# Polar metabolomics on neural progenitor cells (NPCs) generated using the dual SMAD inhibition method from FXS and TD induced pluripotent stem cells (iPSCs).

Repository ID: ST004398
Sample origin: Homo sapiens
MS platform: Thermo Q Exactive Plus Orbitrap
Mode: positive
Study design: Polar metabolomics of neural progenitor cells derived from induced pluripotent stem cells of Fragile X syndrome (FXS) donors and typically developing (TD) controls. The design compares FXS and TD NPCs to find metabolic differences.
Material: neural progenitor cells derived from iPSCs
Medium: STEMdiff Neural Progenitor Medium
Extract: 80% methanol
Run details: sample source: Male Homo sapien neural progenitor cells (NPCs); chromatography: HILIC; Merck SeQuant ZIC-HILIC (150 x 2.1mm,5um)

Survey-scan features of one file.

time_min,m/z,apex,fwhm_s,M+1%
0.15,252.159,3.8e4,7,-
0.24,127.062,5.3e4,42,-
0.24,523.601,4.9e4,22,-
0.24,153.091,3.4e4,12,-
0.27,266.140,4.6e4,33,-
0.27,112.112,4.5e4,19,-
0.27,244.933,4.4e4,23,-
0.29,78.956,5.0e4,29,-
0.29,210.149,4.2e4,13,-
0.29,185.092,3.8e4,22,-
0.29,223.180,3.6e4,27,-
0.29,148.097,3.4e4,14,-
0.31,126.128,5.7e4,23,-
0.31,201.147,5.6e4,23,-
0.31,119.061,5.1e4,17,-
0.31,239.106,4.5e4,23,-
0.31,262.144,4.2e4,42,-
0.31,273.189,4.0e4,16,-
0.31,186.113,4.0e4,20,-
0.34,130.164,4.4e4,22,-
0.34,174.149,4.1e4,23,-
0.36,490.425,3.8e4,19,-
0.39,214.099,4.8e4,16,-
0.41,141.077,5.4e4,38,-
0.41,351.162,5.3e4,53,-
0.41,400.167,5.2e4,9,-
0.41,185.115,5.0e4,17,-
0.41,396.332,3.8e4,9,-
0.41,230.175,3.5e4,13,-
0.43,194.154,4.9e4,97,-
0.43,115.070,3.1e4,10,-
0.43,123.060,3.0e4,12,-
0.46,154.061,5.0e4,56,-
0.46,193.142,3.6e4,12,-
0.48,111.044,5.9e4,95,-
0.48,197.129,5.5e4,62,-
0.48,277.105,5.3e4,12,-
0.48,173.156,5.0e4,12,-
0.48,125.090,4.5e4,13,-
0.48,99.075,4.2e4,17,-
